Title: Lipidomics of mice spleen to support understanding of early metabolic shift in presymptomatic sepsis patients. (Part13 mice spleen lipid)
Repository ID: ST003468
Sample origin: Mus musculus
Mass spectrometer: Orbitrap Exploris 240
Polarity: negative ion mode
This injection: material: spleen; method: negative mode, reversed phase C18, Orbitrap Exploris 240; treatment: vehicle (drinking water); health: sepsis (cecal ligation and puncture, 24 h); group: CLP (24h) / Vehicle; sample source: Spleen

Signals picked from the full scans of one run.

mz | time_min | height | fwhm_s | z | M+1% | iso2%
744.048 | 4.17 | 5.4e5 | 7 | 1 | 64 | 88
803.104 | 4.19 | 5.7e5 | 4 | 1 | 77 | 72
726.122 | 4.19 | 3.7e5 | 18 | 1 | 70 | 31
734.018 | 4.19 | 3.4e5 | 8 | 1 | 62 | 108
843.517 | 4.23 | 2.0e5 | 5 | - | - | -
257.819 | 4.26 | 1.8e5 | 22 | - | - | -
595.101 | 4.27 | 1.7e5 | 5 | 1 | 58 | 33
221.842 | 4.30 | 4.3e5 | 36 | - | - | -
859.111 | 4.30 | 2.4e5 | 5 | 1 | 71 | 48
834.005 | 4.31 | 5.3e5 | 4 | 1 | 68 | 81
815.081 | 4.31 | 3.9e5 | 5 | 1 | 70 | 60
844.035 | 4.31 | 2.8e5 | 4 | 1 | 74 | 55
341.049 | 4.32 | 2.3e5 | 22 | - | - | -
867.517 | 4.34 | 4.5e5 | 5 | 1 | 52 | 19
854.498 | 4.34 | 2.3e5 | 5 | 1 | 50 | -
843.518 | 4.34 | 2.3e5 | 5 | 1 | 57 | -
934.065 | 4.35 | 4.1e5 | 6 | - | - | -
779.115 | 4.35 | 2.5e5 | 7 | 1 | 77 | -
939.091 | 4.35 | 2.4e5 | 7 | - | - | -
249.978 | 4.35 | 2.3e5 | 56 | - | - | -
936.064 | 4.35 | 1.9e5 | 7 | 1 | 65 | -
203.074 | 4.35 | 1.8e5 | 5 | - | - | -
931.062 | 4.35 | 1.8e5 | 7 | 1 | 86 | 45
910.110 | 4.35 | 1.7e5 | 6 | - | - | -
924.037 | 4.36 | 1.4e6 | 7 | 1 | 82 | 96
789.144 | 4.36 | 8.0e5 | 8 | 1 | 67 | 52
819.517 | 4.36 | 5.4e5 | 5 | 1 | 50 | 16
849.111 | 4.36 | 3.7e5 | 5 | 1 | 74 | 66
940.088 | 4.36 | 3.2e5 | 7 | 1 | 63 | 40
731.065 | 4.36 | 3.0e5 | 5 | 1 | 65 | 60
461.116 | 4.36 | 3.0e5 | 6 | 1 | 37 | 28
963.992 | 4.36 | 1.9e5 | 8 | 1 | 59 | -
937.013 | 4.37 | 1.9e5 | 7 | - | - | -
938.089 | 4.38 | 3.6e5 | 7 | - | - | -
869.008 | 4.38 | 2.5e5 | 7 | 1 | 82 | -
974.025 | 4.38 | 1.9e5 | 8 | 1 | 71 | 65
294.885 | 4.38 | 1.7e5 | 22 | - | - | -
905.978 | 4.40 | 1.2e6 | 7 | 1 | 62 | 73
903.980 | 4.40 | 7.9e5 | 7 | 1 | 84 | -
930.061 | 4.40 | 3.1e5 | 7 | - | - | -
871.008 | 4.40 | 2.9e5 | 6 | 1 | 55 | 33
879.113 | 4.40 | 2.5e5 | 3 | 1 | 63 | -
912.014 | 4.40 | 2.3e5 | 7 | 1 | 81 | -
935.066 | 4.40 | 2.2e5 | 7 | - | - | -
792.143 | 4.40 | 2.1e5 | 8 | 1 | 53 | -
965.994 | 4.40 | 1.7e5 | 7 | 1 | 74 | 57
929.056 | 4.40 | 1.6e5 | 7 | - | - | -
886.013 | 4.41 | 4.0e5 | 10 | 1 | 71 | 107
653.088 | 4.41 | 2.6e5 | 6 | 1 | 52 | 41
781.114 | 4.41 | 2.2e5 | 7 | 1 | 65 | -
860.066 | 4.42 | 1.2e6 | 8 | 1 | 79 | 60
875.142 | 4.43 | 1.2e6 | 10 | 1 | 70 | 50
797.126 | 4.43 | 9.7e5 | 10 | 1 | 69 | 85
824.145 | 4.43 | 4.5e5 | 5 | 1 | 75 | 57
203.087 | 4.43 | 4.3e5 | 10 | - | - | -
873.045 | 4.43 | 1.7e5 | 5 | - | - | -
202.079 | 4.44 | 1.4e6 | 10 | 1 | 12 | -
722.050 | 4.44 | 4.4e5 | 5 | 1 | 57 | 45
717.104 | 4.44 | 3.5e5 | 9 | 1 | 62 | 54
834.034 | 4.44 | 3.2e5 | 4 | 1 | 69 | 59
521.082 | 4.44 | 3.2e5 | 4 | 1 | 51 | -
1025.160 | 4.44 | 2.9e5 | 4 | - | - | -
297.047 | 4.44 | 2.1e5 | 5 | - | - | -
837.489 | 4.44 | 2.0e5 | 6 | 1 | 76 | -
719.996 | 4.44 | 1.7e5 | 5 | - | - | -
761.148 | 4.44 | 1.6e5 | 6 | - | - | -
1188.251 | 4.45 | 1.3e6 | 4 | 1 | 97 | 71
1187.251 | 4.45 | 1.1e6 | 4 | - | - | -
1097.201 | 4.45 | 1.0e6 | 3 | 1 | 101 | 99
639.127 | 4.45 | 9.9e5 | 5 | 1 | 66 | 42
788.075 | 4.45 | 9.4e5 | 6 | 1 | 76 | 103
593.122 | 4.45 | 8.3e5 | 5 | 1 | 54 | 41
824.003 | 4.45 | 7.7e5 | 5 | 1 | 72 | 79
815.972 | 4.45 | 6.7e5 | 6 | 1 | 45 | 42
780.045 | 4.45 | 6.2e5 | 5 | 1 | 51 | 41
683.135 | 4.45 | 5.3e5 | 4 | 1 | 52 | 39
769.148 | 4.45 | 4.2e5 | 5 | 1 | 53 | 43
1027.160 | 4.45 | 3.7e5 | 4 | 1 | 65 | -
772.025 | 4.45 | 3.6e5 | 5 | 1 | 43 | -
1026.161 | 4.45 | 3.6e5 | 3 | - | - | -
761.996 | 4.45 | 3.1e5 | 6 | 1 | 67 | -
729.024 | 4.45 | 2.7e5 | 5 | 1 | 61 | 57
1115.210 | 4.45 | 2.6e5 | 3 | 1 | 100 | 92
1332.173 | 4.45 | 2.2e5 | 4 | 1 | 89 | 85
567.088 | 4.45 | 1.8e5 | 6 | 1 | 42 | -
746.025 | 4.45 | 1.7e5 | 5 | 1 | 72 | 97
753.964 | 4.46 | 1.3e6 | 6 | 1 | 57 | -
953.122 | 4.46 | 5.9e5 | 5 | 1 | 81 | 69
813.975 | 4.46 | 5.4e5 | 6 | 1 | 70 | -
786.998 | 4.46 | 2.6e5 | 7 | 1 | 80 | 85
779.048 | 4.46 | 2.5e5 | 5 | - | - | -
718.994 | 4.46 | 2.2e5 | 5 | - | - | -
771.108 | 4.46 | 2.1e5 | 6 | - | - | -
798.099 | 4.47 | 4.4e5 | 3 | 1 | 62 | 50
720.992 | 4.47 | 2.4e5 | 5 | - | - | -
778.049 | 4.47 | 2.4e5 | 3 | - | - | -
806.078 | 4.47 | 1.9e5 | 3 | 1 | 75 | 40
695.130 | 4.48 | 6.6e5 | 5 | 1 | 45 | 35
714.054 | 4.48 | 4.0e5 | 5 | 1 | 51 | 53
704.026 | 4.48 | 3.6e5 | 5 | 1 | 54 | 104
564.344 | 4.50 | 1.2e6 | 5 | 1 | 40 | 9
346.177 | 4.51 | 2.8e5 | 5 | 1 | 17 | -
789.144 | 4.57 | 2.9e5 | 5 | 1 | 76 | 54
843.517 | 4.57 | 1.6e5 | 5 | 1 | 53 | 20
744.047 | 4.60 | 2.9e5 | 8 | 1 | 65 | 74
519.103 | 4.60 | 2.7e5 | 9 | 1 | 49 | -
725.121 | 4.61 | 2.8e5 | 9 | 1 | 62 | 41
736.016 | 4.61 | 1.9e5 | 8 | - | - | -
734.018 | 4.61 | 1.7e5 | 8 | 1 | 61 | -
848.058 | 4.64 | 7.2e5 | 7 | 1 | 75 | 90
858.087 | 4.64 | 5.8e5 | 7 | 1 | 81 | 60
829.134 | 4.64 | 4.9e5 | 7 | 1 | 71 | 54
669.120 | 4.64 | 2.8e5 | 8 | - | - | -
579.070 | 4.64 | 2.7e5 | 10 | - | - | -
341.049 | 4.65 | 2.3e5 | 14 | - | - | -
261.892 | 4.65 | 1.8e5 | 15 | - | - | -
221.842 | 4.66 | 4.1e5 | 15 | - | - | -
219.845 | 4.67 | 6.2e5 | 15 | - | - | -
255.822 | 4.67 | 1.9e5 | 17 | - | - | -
869.533 | 4.68 | 5.7e5 | 5 | 1 | 54 | 22
881.518 | 4.68 | 2.1e5 | 4 | 1 | 51 | -
706.024 | 4.69 | 1.7e5 | 3 | - | - | -
695.129 | 4.70 | 2.6e5 | 3 | 1 | 57 | 39
920.030 | 4.71 | 8.7e5 | 13 | - | - | -
905.061 | 4.71 | 5.8e5 | 12 | 1 | 77 | -
889.052 | 4.71 | 3.0e5 | 3 | - | - | -
943.068 | 4.71 | 2.7e5 | 3 | - | - | -
924.027 | 4.71 | 2.1e5 | 2 | - | - | -
731.066 | 4.74 | 7.1e5 | 4 | - | - | -
789.145 | 4.74 | 5.0e5 | 3 | - | - | -
203.074 | 4.75 | 6.8e5 | 6 | - | - | -
823.185 | 4.75 | 6.2e5 | 8 | - | - | -
886.113 | 4.75 | 5.6e5 | 6 | - | - | -
838.176 | 4.75 | 4.9e5 | 6 | - | - | -
923.141 | 4.75 | 4.9e5 | 8 | 1 | 75 | -
857.115 | 4.75 | 3.9e5 | 7 | 1 | 79 | 58
847.206 | 4.75 | 3.6e5 | 5 | - | - | -
952.094 | 4.75 | 3.1e5 | 10 | - | - | -
849.083 | 4.75 | 3.1e5 | 6 | - | - | -
847.087 | 4.75 | 3.0e5 | 8 | - | - | -
871.184 | 4.76 | 6.6e5 | 8 | 1 | 70 | -
201.071 | 4.76 | 6.0e5 | 3 | - | - | -
243.053 | 4.76 | 5.6e5 | 5 | - | - | -
783.188 | 4.76 | 4.4e5 | 6 | - | - | -
288.937 | 4.76 | 4.3e5 | 10 | - | - | -
795.518 | 4.76 | 3.6e5 | 6 | - | - | -
962.069 | 4.76 | 3.1e5 | 7 | - | - | -
848.089 | 4.76 | 2.9e5 | 7 | - | - | -
339.199 | 4.76 | 2.5e5 | 22 | - | - | -
828.196 | 4.77 | 9.1e5 | 5 | - | - | -
804.099 | 4.77 | 8.0e5 | 4 | - | - | -
919.032 | 4.77 | 7.0e5 | 12 | - | - | -
581.140 | 4.77 | 5.1e5 | 5 | - | - | -
880.060 | 4.77 | 4.7e5 | 10 | - | - | -
227.494 | 4.77 | 4.6e5 | 5 | - | - | -
888.121 | 4.77 | 3.9e5 | 6 | - | - | -
507.120 | 4.77 | 3.5e5 | 4 | - | - | -
945.068 | 4.77 | 3.4e5 | 11 | - | - | -
785.186 | 4.77 | 3.4e5 | 5 | - | - | -
909.071 | 4.77 | 3.4e5 | 6 | - | - | -
864.193 | 4.77 | 2.2e5 | 7 | - | - | -
922.028 | 4.78 | 6.9e5 | 14 | - | - | -
839.173 | 4.78 | 5.1e5 | 7 | 1 | 78 | -
434.872 | 4.78 | 3.8e5 | 3 | - | - | -
372.901 | 4.78 | 3.5e5 | 7 | - | - | -
200.802 | 4.78 | 2.7e5 | 5 | - | - | -
837.174 | 4.79 | 4.6e5 | 6 | - | - | -
784.187 | 4.79 | 4.0e5 | 6 | - | - | -
824.183 | 4.79 | 4.0e5 | 3 | - | - | -
579.070 | 4.79 | 2.7e5 | 4 | - | - | -
915.192 | 4.80 | 5.1e5 | 8 | 1 | 77 | -
898.080 | 4.80 | 3.8e5 | 11 | 1 | 45 | -
887.117 | 4.80 | 3.5e5 | 6 | - | - | -
669.119 | 4.80 | 3.1e5 | 3 | - | - | -
865.194 | 4.80 | 2.7e5 | 4 | - | - | -
917.170 | 4.80 | 2.6e5 | 6 | - | - | -
953.100 | 4.81 | 2.1e5 | 5 | 1 | 83 | -
918.032 | 4.82 | 6.3e5 | 11 | - | - | -
944.065 | 4.82 | 5.4e5 | 11 | - | - | -
847.160 | 4.82 | 3.2e5 | 9 | - | - | -
917.087 | 4.82 | 1.6e5 | 4 | - | - | -
921.030 | 4.83 | 6.9e5 | 13 | - | - | -
942.068 | 4.83 | 5.0e5 | 12 | - | - | -
923.028 | 4.83 | 3.7e5 | 13 | - | - | -
881.063 | 4.83 | 2.2e5 | 5 | - | - | -
907.060 | 4.84 | 4.9e5 | 12 | 1 | 68 | -
893.153 | 4.84 | 2.5e5 | 5 | 1 | 64 | 95
887.505 | 4.86 | 1.9e5 | 5 | 1 | 44 | -
695.129 | 4.88 | 3.6e5 | 5 | 1 | 59 | 45
704.026 | 4.88 | 2.4e5 | 3 | 1 | 44 | 78
714.054 | 4.88 | 1.9e5 | 3 | 1 | 54 | 77
407.295 | 4.89 | 2.0e5 | 4 | - | - | -
779.116 | 4.92 | 1.3e6 | 5 | 1 | 78 | 92
203.082 | 4.92 | 3.2e5 | 4 | - | - | -
919.165 | 4.92 | 2.9e5 | 5 | 1 | 62 | 39
869.009 | 4.92 | 2.6e5 | 7 | - | - | -
955.095 | 4.92 | 1.8e5 | 5 | - | - | -
905.978 | 4.93 | 1.5e6 | 6 | 1 | 69 | 69
857.131 | 4.93 | 1.2e6 | 5 | 1 | 68 | 58
903.980 | 4.93 | 1.1e6 | 5 | 1 | 73 | -
877.113 | 4.93 | 8.7e5 | 5 | 1 | 70 | 74
934.066 | 4.93 | 7.8e5 | 5 | 1 | 76 | 64
699.095 | 4.93 | 6.2e5 | 4 | 1 | 46 | 47
806.135 | 4.93 | 5.9e5 | 5 | - | - | -
938.089 | 4.93 | 5.9e5 | 5 | 1 | 84 | 94
808.134 | 4.93 | 4.4e5 | 5 | 1 | 46 | -
871.007 | 4.93 | 4.3e5 | 6 | 1 | 61 | 46
581.049 | 4.93 | 3.3e5 | 5 | 1 | 39 | 33
653.088 | 4.93 | 3.2e5 | 5 | - | - | -
974.020 | 4.93 | 3.1e5 | 5 | 1 | 79 | 82
949.119 | 4.93 | 2.9e5 | 5 | 1 | 55 | 40
977.019 | 4.93 | 2.5e5 | 4 | 1 | 39 | -
948.118 | 4.93 | 2.5e5 | 4 | - | - | -
654.089 | 4.93 | 2.3e5 | 5 | 1 | 53 | -
203.074 | 4.93 | 2.3e5 | 5 | - | - | -
967.986 | 4.93 | 1.7e5 | 5 | - | - | -
879.037 | 4.93 | 1.7e5 | 8 | - | - | -
819.066 | 4.93 | 1.7e5 | 7 | - | - | -
845.532 | 4.94 | 7.3e5 | 5 | 1 | 43 | 15
807.135 | 4.94 | 5.0e5 | 5 | - | - | -
930.061 | 4.94 | 4.5e5 | 5 | 1 | 62 | 47
249.978 | 4.94 | 3.4e5 | 77 | - | - | -
787.147 | 4.94 | 3.2e5 | 5 | 1 | 65 | -
912.017 | 4.94 | 2.9e5 | 5 | 1 | 77 | -
870.008 | 4.94 | 2.8e5 | 6 | - | - | -
963.990 | 4.94 | 2.6e5 | 5 | 1 | 57 | 104
937.014 | 4.94 | 2.4e5 | 5 | 1 | 53 | 108
820.064 | 4.94 | 2.2e5 | 10 | 1 | 65 | 42
717.105 | 4.94 | 2.0e5 | 5 | - | - | -
365.884 | 4.94 | 1.7e5 | 9 | - | - | -
799.140 | 4.95 | 2.9e5 | 7 | 1 | 71 | 67
808.036 | 4.95 | 2.3e5 | 7 | 1 | 61 | 88
923.032 | 4.95 | 1.6e5 | 7 | - | - | -
818.065 | 4.96 | 2.9e5 | 7 | - | - | -
920.032 | 5.00 | 3.1e5 | 5 | - | - | -
848.057 | 5.04 | 2.9e5 | 5 | 1 | 67 | 73
922.560 | 5.04 | 2.4e5 | 5 | 1 | 50 | 17
858.086 | 5.04 | 1.9e5 | 9 | 1 | 64 | 57
829.134 | 5.04 | 1.7e5 | 6 | 1 | 58 | 62
217.866 | 5.05 | 1.7e5 | 20 | - | - | -
341.049 | 5.09 | 2.2e5 | 12 | - | - | -
261.892 | 5.09 | 1.8e5 | 17 | - | - | -
927.970 | 5.10 | 1.9e5 | 4 | 1 | 76 | -
893.155 | 5.10 | 1.8e5 | 7 | 1 | 78 | 75
929.968 | 5.11 | 2.3e5 | 5 | 1 | 60 | 65
917.097 | 5.11 | 2.0e5 | 6 | 1 | 71 | 91
953.121 | 5.12 | 5.7e5 | 6 | 1 | 73 | 76
803.105 | 5.12 | 4.4e5 | 5 | 1 | 72 | 67
849.111 | 5.12 | 2.6e5 | 5 | 1 | 82 | 74
821.533 | 5.13 | 1.1e6 | 6 | 1 | 49 | 14
817.157 | 5.13 | 2.8e5 | 5 | 1 | 68 | 75
778.045 | 5.13 | 2.0e5 | 5 | 1 | 65 | 103
502.138 | 5.13 | 1.6e5 | 18 | - | - | -
788.073 | 5.14 | 4.7e5 | 5 | 1 | 65 | 79
769.146 | 5.14 | 3.9e5 | 5 | 1 | 63 | 42
999.131 | 5.14 | 2.6e5 | 4 | 1 | 91 | 69
795.517 | 5.15 | 1.3e6 | 5 | 1 | 52 | 15
738.135 | 5.15 | 5.3e5 | 6 | 1 | 72 | 44
695.994 | 5.15 | 4.9e5 | 8 | 1 | 60 | 55
693.997 | 5.15 | 4.1e5 | 8 | 1 | 59 | -
662.083 | 5.15 | 3.0e5 | 6 | 1 | 61 | 47
712.058 | 5.15 | 2.9e5 | 7 | 1 | 47 | -
798.101 | 5.15 | 2.4e5 | 4 | 1 | 53 | 30
653.180 | 5.15 | 2.2e5 | 5 | 1 | 60 | 49
720.079 | 5.15 | 1.9e5 | 7 | 1 | 57 | 78
792.071 | 5.15 | 1.8e5 | 5 | 1 | 59 | -
689.156 | 5.15 | 1.7e5 | 5 | 1 | 58 | 103
708.021 | 5.16 | 1.3e6 | 7 | 1 | 44 | 21
667.135 | 5.16 | 1.1e6 | 7 | 1 | 52 | 39
728.108 | 5.16 | 8.5e5 | 7 | 1 | 67 | 75
764.037 | 5.16 | 7.6e5 | 6 | 1 | 52 | 65
718.047 | 5.16 | 6.7e5 | 7 | 1 | 41 | -
745.112 | 5.16 | 4.0e5 | 7 | 1 | 64 | 55
461.116 | 5.16 | 3.6e5 | 6 | 1 | 47 | 30
774.065 | 5.16 | 3.2e5 | 5 | 1 | 59 | 53
754.008 | 5.16 | 2.9e5 | 7 | 1 | 62 | 104
709.181 | 5.16 | 2.8e5 | 7 | 1 | 53 | 33
623.168 | 5.16 | 2.3e5 | 5 | 1 | 64 | 54
686.059 | 5.16 | 2.0e5 | 7 | 1 | 49 | 45
702.030 | 5.16 | 1.9e5 | 8 | - | - | -
727.032 | 5.16 | 1.7e5 | 8 | 1 | 49 | 93
671.099 | 5.17 | 1.1e6 | 5 | 1 | 63 | 48
579.161 | 5.17 | 3.0e5 | 5 | 1 | 45 | 32
255.822 | 5.17 | 2.0e5 | 20 | - | - | -
409.311 | 5.18 | 1.0e6 | 5 | 1 | 32 | -
916.006 | 5.18 | 5.3e5 | 5 | 1 | 54 | 43
905.112 | 5.18 | 4.8e5 | 6 | 1 | 67 | 57
881.518 | 5.18 | 4.1e5 | 5 | 1 | 58 | 27
914.009 | 5.18 | 4.0e5 | 5 | 1 | 80 | -
859.130 | 5.18 | 3.3e5 | 5 | 1 | 50 | 21
926.047 | 5.18 | 2.8e5 | 7 | 1 | 53 | 44
924.041 | 5.18 | 2.4e5 | 7 | - | - | -
818.066 | 5.18 | 1.9e5 | 16 | 1 | 73 | -
769.502 | 5.20 | 4.8e5 | 6 | 1 | 52 | -
996.094 | 5.20 | 1.8e5 | 6 | 1 | 91 | 100
229.920 | 5.23 | 1.6e5 | 19 | - | - | -
755.114 | 5.25 | 5.1e5 | 4 | 1 | 59 | 57
829.980 | 5.25 | 3.6e5 | 3 | 1 | 55 | 47
829.115 | 5.25 | 3.5e5 | 4 | 1 | 62 | -
827.982 | 5.25 | 2.9e5 | 3 | - | - | -
774.038 | 5.25 | 2.5e5 | 4 | - | - | -
848.040 | 5.25 | 2.4e5 | 4 | - | - | -
838.011 | 5.26 | 7.0e5 | 5 | 1 | 60 | 94
850.036 | 5.26 | 2.1e5 | 5 | - | - | -
867.008 | 5.27 | 2.9e5 | 6 | - | - | -
929.014 | 5.27 | 2.8e5 | 7 | - | - | -
824.545 | 5.27 | 1.9e5 | 8 | - | - | -
802.121 | 5.28 | 7.8e5 | 7 | - | - | -
831.112 | 5.28 | 6.5e5 | 7 | - | - | -
891.007 | 5.28 | 5.7e5 | 5 | 1 | 66 | 88
901.038 | 5.28 | 3.6e5 | 6 | 1 | 67 | -
905.977 | 5.28 | 3.0e5 | 5 | - | - | -
903.979 | 5.28 | 2.6e5 | 5 | - | - | -
808.037 | 5.28 | 1.6e5 | 22 | - | - | -
833.034 | 5.29 | 8.0e5 | 6 | 1 | 64 | 83
815.140 | 5.29 | 7.3e5 | 7 | 1 | 79 | 43
876.038 | 5.29 | 6.9e5 | 6 | 1 | 66 | -
804.121 | 5.29 | 4.6e5 | 7 | - | - | -
939.043 | 5.29 | 3.2e5 | 4 | 1 | 55 | -
837.030 | 5.29 | 2.9e5 | 6 | - | - | -
931.011 | 5.29 | 2.8e5 | 5 | - | - | -
849.111 | 5.29 | 2.2e5 | 7 | - | - | -
878.977 | 5.29 | 2.0e5 | 5 | - | - | -
203.087 | 5.31 | 9.8e5 | 6 | - | - | -
653.087 | 5.31 | 5.6e5 | 5 | - | - | -
654.089 | 5.31 | 3.9e5 | 4 | - | - | -
655.087 | 5.31 | 3.2e5 | 5 | - | - | -
227.494 | 5.31 | 3.0e5 | 5 | - | - | -
828.153 | 5.31 | 2.9e5 | 4 | 1 | 61 | -
938.042 | 5.31 | 2.7e5 | 5 | - | - | -
310.931 | 5.31 | 2.4e5 | 35 | - | - | -
780.069 | 5.31 | 1.9e5 | 5 | - | - | -
832.112 | 5.32 | 4.6e5 | 7 | - | - | -
813.125 | 5.32 | 4.3e5 | 5 | - | - | -
904.114 | 5.32 | 4.1e5 | 5 | - | - | -
203.074 | 5.32 | 4.0e5 | 5 | - | - | -
866.007 | 5.32 | 3.6e5 | 6 | - | - | -
903.115 | 5.32 | 3.1e5 | 5 | - | - | -
834.109 | 5.32 | 2.9e5 | 7 | - | - | -
903.035 | 5.32 | 2.6e5 | 7 | - | - | -
919.025 | 5.32 | 1.8e5 | 4 | - | - | -
907.975 | 5.32 | 1.6e5 | 5 | - | - | -
803.122 | 5.33 | 5.2e5 | 7 | - | - | -
203.082 | 5.33 | 3.8e5 | 6 | - | - | -
928.014 | 5.33 | 3.8e5 | 7 | - | - | -
235.926 | 5.33 | 3.2e5 | 77 | - | - | -
930.012 | 5.33 | 2.8e5 | 7 | - | - | -
805.119 | 5.33 | 2.8e5 | 6 | - | - | -
201.071 | 5.33 | 2.2e5 | 6 | - | - | -
745.550 | 5.34 | 4.4e5 | 7 | 1 | 54 | -
839.505 | 5.34 | 3.0e5 | 6 | - | - | -
886.057 | 5.34 | 2.5e5 | 8 | - | - | -
901.475 | 5.35 | 1.8e5 | 5 | - | - | -
729.178 | 5.36 | 3.3e5 | 10 | 1 | 66 | -
225.897 | 5.36 | 1.6e5 | 44 | - | - | -
806.497 | 5.37 | 1.0e6 | 7 | 1 | 57 | 20
848.544 | 5.37 | 3.0e5 | 12 | 1 | 55 | -
949.160 | 5.37 | 1.8e5 | 5 | - | - | -
898.559 | 5.38 | 1.4e6 | 6 | 1 | 52 | 19
934.081 | 5.38 | 1.9e5 | 5 | 1 | 93 | 104
950.161 | 5.38 | 1.8e5 | 5 | 1 | 78 | -
229.874 | 5.38 | 1.7e5 | 46 | - | - | -
924.057 | 5.39 | 2.5e5 | 8 | 1 | 74 | 98
810.035 | 5.39 | 2.1e5 | 21 | - | - | -
1007.148 | 5.41 | 1.1e6 | 6 | 1 | 90 | 92
842.127 | 5.41 | 7.9e5 | 6 | 1 | 69 | 48
785.180 | 5.41 | 5.0e5 | 6 | 1 | 55 | 48
820.071 | 5.41 | 2.8e5 | 10 | 1 | 67 | -
846.155 | 5.41 | 2.7e5 | 5 | 1 | 68 | 74
1038.077 | 5.41 | 2.3e5 | 7 | 1 | 92 | 84
830.104 | 5.41 | 1.9e5 | 6 | - | - | -
827.226 | 5.41 | 1.8e5 | 6 | - | - | -
803.105 | 5.42 | 1.4e6 | 5 | 1 | 79 | 70
931.130 | 5.42 | 8.4e5 | 5 | 1 | 57 | 42
956.151 | 5.42 | 8.1e5 | 6 | 1 | 74 | 72
1028.049 | 5.42 | 7.7e5 | 6 | 1 | 84 | 106
929.132 | 5.42 | 7.0e5 | 6 | 1 | 80 | -
1020.018 | 5.42 | 5.7e5 | 6 | 1 | 86 | 69
1018.020 | 5.42 | 4.8e5 | 6 | 1 | 88 | -
1439.303 | 5.42 | 4.6e5 | 5 | 1 | 119 | 92
1438.301 | 5.42 | 3.1e5 | 5 | - | - | -
818.029 | 5.42 | 2.9e5 | 6 | 1 | 40 | -
939.161 | 5.42 | 2.7e5 | 5 | 1 | 74 | 56
874.051 | 5.42 | 2.5e5 | 6 | 1 | 51 | -
741.213 | 5.42 | 2.3e5 | 5 | 1 | 65 | 41
882.079 | 5.42 | 2.2e5 | 4 | - | - | -
297.047 | 5.42 | 2.1e5 | 5 | - | - | -
877.148 | 5.42 | 2.1e5 | 5 | 1 | 53 | -
835.047 | 5.42 | 2.0e5 | 6 | 1 | 59 | 95
1449.330 | 5.42 | 1.9e5 | 5 | 1 | 126 | 71
857.182 | 5.42 | 1.8e5 | 5 | 1 | 65 | 30
856.181 | 5.42 | 1.8e5 | 5 | - | - | -
1430.271 | 5.42 | 1.7e5 | 5 | 1 | 107 | 69
952.138 | 5.42 | 1.6e5 | 5 | 1 | 86 | -
812.042 | 5.44 | 1.4e6 | 6 | 1 | 62 | -
845.076 | 5.44 | 2.5e5 | 7 | 1 | 72 | 89
872.052 | 5.44 | 2.2e5 | 6 | 1 | 64 | -
885.053 | 5.45 | 1.8e5 | 29 | - | - | -
884.052 | 5.49 | 2.5e5 | 10 | - | - | -
832.513 | 5.52 | 2.7e5 | 8 | 1 | 80 | -
